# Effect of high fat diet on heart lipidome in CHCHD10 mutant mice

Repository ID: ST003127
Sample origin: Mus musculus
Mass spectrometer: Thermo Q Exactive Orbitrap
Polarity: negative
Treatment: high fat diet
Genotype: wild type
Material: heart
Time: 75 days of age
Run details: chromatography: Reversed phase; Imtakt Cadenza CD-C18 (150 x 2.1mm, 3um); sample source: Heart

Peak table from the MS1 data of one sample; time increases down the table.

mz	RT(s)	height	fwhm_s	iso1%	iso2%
231.9320	9	3.0e5	6	-	-
494.7906	9	1.6e5	4	26	52
834.5313	9	1.5e5	5	49	-
465.7873	9	1.4e5	4	-	-
348.8599	9	1.2e5	4	-	-
568.7209	9	6.0e4	4	27	-
810.5312	9	5.4e4	5	-	-
299.2596	9	3.5e4	108	-	-
885.5517	9	3.5e4	5	45	-
788.5475	9	3.4e4	5	-	-
493.8201	9	3.3e4	6	-	-
225.8977	10	1.9e5	5	-	-
239.9498	10	1.5e5	5	-	-
252.9167	10	1.3e5	5	-	-
266.9687	10	9.6e4	5	-	-
673.7060	10	8.6e4	6	38	-
207.9315	10	7.9e4	5	-	-
227.8948	10	6.6e4	5	-	-
239.9036	10	6.3e4	10	-	-
241.9469	10	5.4e4	6	-	-
215.8688	10	4.7e4	5	-	-
209.9271	10	4.5e4	5	-	-
247.9832	10	4.4e4	5	-	-
455.7876	10	4.0e4	13	36	68
233.9309	10	3.8e4	6	-	-
498.7853	10	3.7e4	6	-	-
206.9729	10	3.5e4	24	-	-
285.9092	10	3.5e4	6	-	-
556.7203	11	5.4e4	14	33	89
453.7870	11	4.0e4	16	-	-
336.8593	12	2.8e5	14	-	-
232.7642	12	1.7e5	8	-	-
307.8565	12	1.4e5	15	-	-
234.7618	12	1.2e5	8	-	-
230.7666	12	1.0e5	8	-	-
353.8493	12	8.6e4	11	-	-
482.7909	12	6.5e4	14	-	-
355.8499	12	5.4e4	13	-	-
236.7594	12	5.0e4	8	-	-
554.7207	12	4.6e4	15	40	-
308.8649	12	4.0e4	13	-	-
320.8868	14	1.2e5	44	8	-
207.9188	14	7.4e4	16	-	-
326.8304	14	6.4e4	14	16	35
324.8467	14	5.3e4	11	-	-
466.8172	15	8.2e4	23	-	-
476.7768	15	4.5e4	14	23	69
297.8277	15	3.7e4	15	-	-
521.7748	15	3.4e4	20	26	63
534.8052	16	3.3e4	19	18	82
214.8804	17	8.9e4	37	-	-
437.8146	19	3.4e4	29	-	-
472.8349	20	3.3e4	38	-	-
304.9147	93	8.4e4	87	-	-
242.9438	97	4.3e4	78	-	-
703.0174	107	2.7e5	6	-	-
709.0336	107	1.7e5	6	23	-
718.9888	107	1.5e5	6	-	-
720.9902	107	1.1e5	6	-	-
690.0276	107	8.5e4	5	-	-
771.0044	107	7.6e4	6	-	-
708.0012	107	7.2e4	5	-	-
658.9873	107	5.5e4	5	41	-
628.0569	108	2.9e5	8	24	26
670.0490	108	2.8e5	5	-	-
676.0664	108	1.4e5	5	26	-
686.0215	108	9.8e4	5	-	-
650.0670	108	8.8e4	4	-	-
1151.3741	108	8.1e4	5	-	-
507.0834	108	6.3e4	7	-	-
706.0555	108	5.5e4	5	-	-
248.9219	108	5.3e4	5	-	-
562.0365	108	5.0e4	8	-	-
613.1401	109	4.8e5	6	-	-
542.0705	109	4.0e5	6	18	-
662.1026	109	3.7e5	7	30	-
574.0599	109	3.5e5	7	16	-
332.0310	109	2.5e5	11	-	-
325.1848	109	2.3e5	51	25	-
639.0076	109	2.1e5	6	59	-
989.3207	109	1.3e5	7	63	-
339.2003	109	1.3e5	26	16	-
297.1533	109	9.2e4	10	-	-
219.0149	109	8.7e4	45	-	-
1035.3281	109	8.6e4	7	-	-
629.1350	109	7.7e4	5	-	-
782.1354	109	7.5e4	7	-	-
230.1508	109	6.2e4	6	-	-
602.0914	109	5.6e4	8	-	-
579.0280	109	4.3e4	5	-	-
533.1058	110	4.8e5	7	18	-
421.0756	110	4.4e5	5	-	-
336.0163	110	4.2e5	7	-	-
536.1148	110	4.0e5	5	-	-
231.9317	110	3.6e5	6	-	-
333.0595	110	3.1e5	5	-	-
711.2207	110	2.7e5	6	32	-
311.1692	110	2.5e5	22	24	-
827.2687	110	2.3e5	6	-	-
600.1115	110	2.1e5	6	-	-
280.0133	110	2.0e5	5	-	-
239.0343	110	1.8e5	5	-	-
445.9808	110	1.8e5	5	-	-
686.1443	110	1.7e5	6	-	-
955.1413	110	1.7e5	5	-	-
1012.2790	110	1.7e5	3	-	-
556.0492	110	1.6e5	5	-	-
664.1185	110	1.4e5	7	-	-
293.1764	110	1.1e5	85	-	-
560.0815	110	1.1e5	6	-	-
428.0268	110	1.0e5	6	-	-
535.0377	110	9.2e4	7	-	-
336.0397	110	9.0e4	4	-	-
588.0761	110	9.0e4	7	-	-
354.0614	110	8.1e4	5	-	-
604.0705	110	6.1e4	7	-	-
468.0325	110	5.4e4	4	-	-
431.0355	112	4.4e5	3	-	-
731.0749	112	3.9e5	5	-	-
611.1452	112	3.2e5	7	25	-
298.0238	112	3.2e5	6	-	-
653.1406	112	3.1e5	5	-	-
665.2148	112	3.1e5	6	-	-
716.0812	112	2.4e5	5	-	-
366.0265	112	2.3e5	6	-	-
302.0534	112	2.1e5	16	-	-
555.0830	112	1.8e5	5	-	-
308.0990	112	1.6e5	5	-	-
325.0149	112	1.1e5	6	-	-
462.0673	112	9.4e4	7	-	-
252.0183	112	8.9e4	3	-	-
322.0448	112	8.8e4	8	-	-
289.0333	112	8.6e4	6	-	-
290.1725	112	8.3e4	6	-	-
300.0491	112	8.1e4	7	-	-
229.0119	113	3.9e5	14	-	-
252.0661	113	3.8e5	3	-	-
325.1077	113	3.5e5	5	-	-
254.0342	113	3.1e5	6	-	-
236.0236	113	2.4e5	5	-	-
503.1624	113	2.0e5	6	-	-
383.1168	113	9.7e4	7	-	-
1466.9748	113	9.3e4	109	-	-
732.0547	113	8.8e4	5	-	-
274.1776	113	8.1e4	7	-	-
340.9889	113	7.6e4	7	-	-
376.0664	113	6.3e4	3	-	-
220.0286	113	5.7e4	5	-	-
233.1550	113	5.4e4	110	-	-
513.9788	114	4.2e5	6	-	-
535.9610	114	3.4e5	5	-	-
482.0307	114	3.3e5	5	-	-
451.9997	114	2.4e5	6	-	-
452.9840	114	2.4e5	6	-	-
346.0782	114	2.1e5	7	-	-
368.0380	114	1.9e5	6	-	-
214.0486	114	1.8e5	10	-	-
341.1091	114	1.8e5	13	-	-
436.0257	114	1.7e5	5	-	-
692.0399	114	1.7e5	5	-	-
539.1385	114	1.7e5	6	-	-
633.1288	114	1.6e5	6	-	-
327.0100	114	1.5e5	9	-	-
466.0154	114	1.3e5	5	-	-
238.9940	114	1.1e5	6	-	-
413.0841	114	9.7e4	7	-	-
274.0573	114	9.6e4	6	-	-
437.0099	114	8.6e4	5	-	-
1566.9673	114	6.4e4	69	-	-
1266.9868	114	6.2e4	110	-	-
357.9983	114	4.2e4	6	-	-
280.9086	115	2.6e5	6	-	-
387.1149	115	2.6e5	9	-	-
264.9346	115	2.6e5	7	-	-
342.9843	115	1.9e5	8	-	-
487.9761	115	1.8e5	5	-	-
406.0114	115	1.6e5	5	-	-
481.9892	115	1.6e5	10	-	-
551.9351	115	1.5e5	5	-	-
530.0815	115	1.5e5	7	-	-
244.0464	115	1.5e5	8	-	-
348.8958	115	1.5e5	5	-	-
328.0589	115	1.3e5	6	-	-
468.9577	115	1.2e5	5	-	-
514.1071	115	1.1e5	6	-	-
254.9680	115	9.8e4	7	-	-
708.0140	115	9.8e4	7	-	-
202.0358	115	4.7e4	6	-	-
359.9179	116	4.3e5	6	-	-
256.0461	116	3.0e5	7	-	-
357.0892	116	2.7e5	10	-	-
566.9858	116	2.3e5	3	-	-
349.8890	116	2.2e5	5	-	-
251.9895	116	2.1e5	7	-	-
344.0326	116	2.0e5	10	-	-
203.0206	116	1.8e5	5	-	-
427.9053	116	1.7e5	5	-	-
379.0824	116	1.5e5	7	-	-
206.1034	116	1.5e5	10	-	-
364.8699	116	1.4e5	5	-	-
297.0109	116	1.4e5	8	-	-
365.9725	116	1.4e5	8	-	-
296.8824	116	1.3e5	5	-	-
499.1075	116	1.3e5	5	-	-
214.0333	116	1.2e5	8	-	-
282.0113	116	1.1e5	5	-	-
382.0745	116	1.1e5	12	-	-
272.0877	116	1.0e5	7	-	-
270.0622	116	9.8e4	6	-	-
360.0459	116	9.7e4	8	-	-
368.0269	116	8.3e4	7	-	-
433.9600	116	6.9e4	7	-	-
230.0072	116	5.9e4	8	-	-
323.0887	117	4.9e5	8	-	-
377.0860	117	4.7e5	7	-	-
286.0605	117	4.3e5	10	-	-
381.1104	117	3.7e5	6	-	-
314.0876	117	3.3e5	7	-	-
375.8916	117	3.1e5	6	-	-
222.0984	117	3.1e5	6	-	-
671.9977	117	3.0e5	8	-	-
343.9439	117	3.0e5	6	-	-
454.9016	117	2.9e5	7	-	-
284.0414	117	2.9e5	8	-	-
283.1139	117	2.7e5	7	-	-
428.8980	117	2.6e5	7	-	-
218.9945	117	2.6e5	7	-	-
522.8885	117	2.5e5	6	-	-
333.9770	117	2.5e5	8	-	-
350.9916	117	2.4e5	5	-	-
577.0146	117	2.3e5	8	-	-
318.0031	117	2.3e5	7	-	-
203.9947	117	2.1e5	6	-	-
512.8599	117	2.0e5	5	-	-
506.9144	117	2.0e5	6	-	-
224.9590	117	2.0e5	5	-	-
487.1783	117	1.9e5	7	-	-
477.9948	117	1.9e5	6	-	-
422.9531	117	1.9e5	7	-	-
459.9819	117	1.9e5	6	-	-
301.0589	117	1.9e5	8	-	-
315.0249	117	1.9e5	7	-	-
592.9882	117	1.8e5	8	-	-
508.0168	117	1.8e5	5	-	-
584.9610	117	1.8e5	5	-	-
418.8699	117	1.7e5	3	-	-
366.9652	117	1.7e5	7	-	-
443.8792	117	1.7e5	6	-	-
749.0672	117	1.6e5	9	-	-
346.9337	117	1.6e5	5	-	-
475.9568	117	1.6e5	5	-	-
412.9248	117	1.5e5	5	-	-
297.9851	117	1.5e5	6	-	-
365.9911	117	1.4e5	6	-	-
590.8763	117	1.4e5	5	-	-
628.1766	117	1.4e5	8	-	-
353.0274	117	1.4e5	7	-	-
429.0080	117	1.4e5	6	-	-
404.9307	117	1.4e5	5	-	-
381.9652	117	1.4e5	5	-	-
531.0651	117	1.3e5	7	-	-
414.9600	117	1.3e5	6	-	-
528.9442	117	1.3e5	6	-	-
515.0813	117	1.3e5	8	-	-
640.0512	117	1.3e5	3	-	-
284.0988	117	1.3e5	5	-	-
512.9692	117	1.3e5	5	-	-
561.0399	117	1.2e5	6	-	-
583.8375	117	1.1e5	5	-	-
220.9917	117	1.1e5	6	-	-
449.0311	117	1.0e5	5	-	-
444.0080	117	1.0e5	5	-	-
381.9468	117	1.0e5	8	-	-
280.9950	117	9.4e4	7	-	-
351.8859	117	8.9e4	6	-	-
352.0531	117	8.9e4	7	-	-
299.0969	117	8.5e4	7	-	-
693.0486	117	8.0e4	7	-	-
376.0088	117	8.0e4	8	-	-
523.8814	119	4.8e5	6	-	-
510.0105	119	4.4e5	7	-	-
344.9369	119	4.2e5	6	-	-
354.9656	119	4.2e5	7	-	-
456.0020	119	4.1e5	6	-	-
517.9367	119	3.9e5	7	-	-
438.9272	119	3.9e5	7	-	-
217.0299	119	3.9e5	7	-	-
243.9662	119	3.8e5	9	-	-
455.0294	119	3.7e5	6	-	-
525.8787	119	3.7e5	5	-	-
509.9044	119	3.6e5	6	-	-
258.0750	119	3.6e5	6	-	-
299.0879	119	3.3e5	8	-	-
360.9108	119	3.3e5	7	-	-
618.0676	119	3.2e5	6	-	-
614.9175	119	3.2e5	5	-	-
656.0236	119	3.1e5	7	-	-
523.9912	119	3.1e5	6	-	-
759.9167	119	3.1e5	5	-	-
491.9335	119	2.9e5	5	-	-
382.1008	119	2.9e5	13	-	-
493.9683	119	2.9e5	6	-	-
543.0154	119	2.9e5	6	-	-
406.9380	119	2.8e5	7	-	-
581.0184	119	2.8e5	5	-	-
721.9603	119	2.8e5	5	-	-
533.9111	119	2.7e5	6	-	-
670.8797	119	2.7e5	5	-	-
743.9436	119	2.5e5	5	-	-
494.0367	119	2.5e5	7	-	-
361.0206	119	2.4e5	7	-	-
444.9819	119	2.4e5	7	-	-
285.1128	119	2.3e5	7	-	-
501.9628	119	2.3e5	6	-	-
569.9080	119	2.2e5	7	-	-
539.9652	119	2.2e5	6	-	-
513.9619	119	2.2e5	6	-	-
618.0003	119	2.1e5	5	-	-
618.9794	119	2.1e5	3	-	-
699.9794	119	2.0e5	6	-	-
444.8719	119	2.0e5	7	-	-
362.9079	119	2.0e5	5	-	-
607.9525	119	2.0e5	6	-	-
460.9559	119	1.9e5	7	-	-
391.9943	119	1.9e5	7	-	-
509.9431	119	1.9e5	3	-	-
775.8910	119	1.9e5	5	-	-
601.8991	119	1.9e5	5	-	-
444.0334	119	1.8e5	21	-	-
330.0708	119	1.8e5	7	-	-
267.9634	119	1.8e5	7	-	-
358.0928	119	1.8e5	7	-	-
431.0914	119	1.8e5	8	-	-
471.9873	119	1.7e5	7	-	-
371.1321	119	1.7e5	5	-	-
376.0202	119	1.7e5	7	-	-
424.0562	119	1.7e5	5	-	-
477.0579	119	1.7e5	5	-	-
338.9917	119	1.7e5	7	-	-
314.0986	119	1.6e5	9	-	-
434.9532	119	1.6e5	7	-	-
585.8817	119	1.6e5	8	-	-
461.0843	119	1.5e5	5	-	-
529.9366	119	1.4e5	6	-	-
732.8781	119	1.4e5	3	-	-
553.9330	119	1.4e5	7	-	-
273.1459	119	1.3e5	9	-	-
260.0720	119	1.3e5	5	-	-
208.9856	119	1.3e5	15	-	-
527.0880	119	1.3e5	5	-	-
547.0075	119	1.3e5	5	-	-
390.9632	119	1.2e5	6	-	-
528.9618	119	1.2e5	5	-	-
519.9336	119	1.2e5	3	-	-
777.8881	119	1.2e5	7	-	-
759.0554	119	1.2e5	7	-	-
733.0934	119	1.1e5	6	-	-
554.9644	119	1.1e5	5	-	-
818.9942	119	1.0e5	6	-	-
279.0269	119	1.0e5	7	-	-
723.9577	119	1.0e5	3	-	-
306.0862	119	9.8e4	5	-	-
538.8636	119	9.6e4	7	-	-
743.0817	119	9.1e4	5	-	-
657.0053	119	8.4e4	8	-	-
649.1015	119	6.5e4	10	-	-
711.1109	119	4.9e4	8	-	-
430.0436	120	4.9e5	6	-	-
384.0375	120	4.9e5	7	-	-
440.0288	120	4.8e5	6	-	-
421.9943	120	4.3e5	7	-	-
281.0363	120	4.3e5	9	-	-
521.0337	120	4.2e5	5	-	-
389.1317	120	4.2e5	7	-	-
385.1480	120	3.6e5	6	-	-
451.9461	120	3.5e5	6	-	-
411.9928	120	3.1e5	5	-	-
543.0625	120	3.1e5	6	-	-
329.0866	120	2.9e5	10	-	-
280.0110	120	2.8e5	7	-	-
422.9117	120	2.8e5	6	-	-
560.9859	120	2.6e5	5	-	-
370.9397	120	2.6e5	6	-	-
410.1274	120	2.6e5	7	-	-
565.0452	120	2.5e5	6	-	-
505.1066	120	2.4e5	6	-	-
414.0703	120	2.4e5	7	-	-
603.0012	120	2.3e5	6	-	-
662.0227	120	2.3e5	6	-	-
375.1093	120	2.3e5	6	-	-
406.0201	120	2.3e5	6	-	-
351.0351	120	2.2e5	8	-	-
303.0503	120	2.2e5	6	-	-
225.0617	120	2.2e5	9	-	-
509.9701	120	2.1e5	5	-	-
684.0045	120	2.0e5	5	-	-
668.0778	120	2.0e5	5	-	-
282.0845	120	1.9e5	9	-	-
531.9519	120	1.8e5	5	-	-
737.9343	120	1.8e5	5	-	-
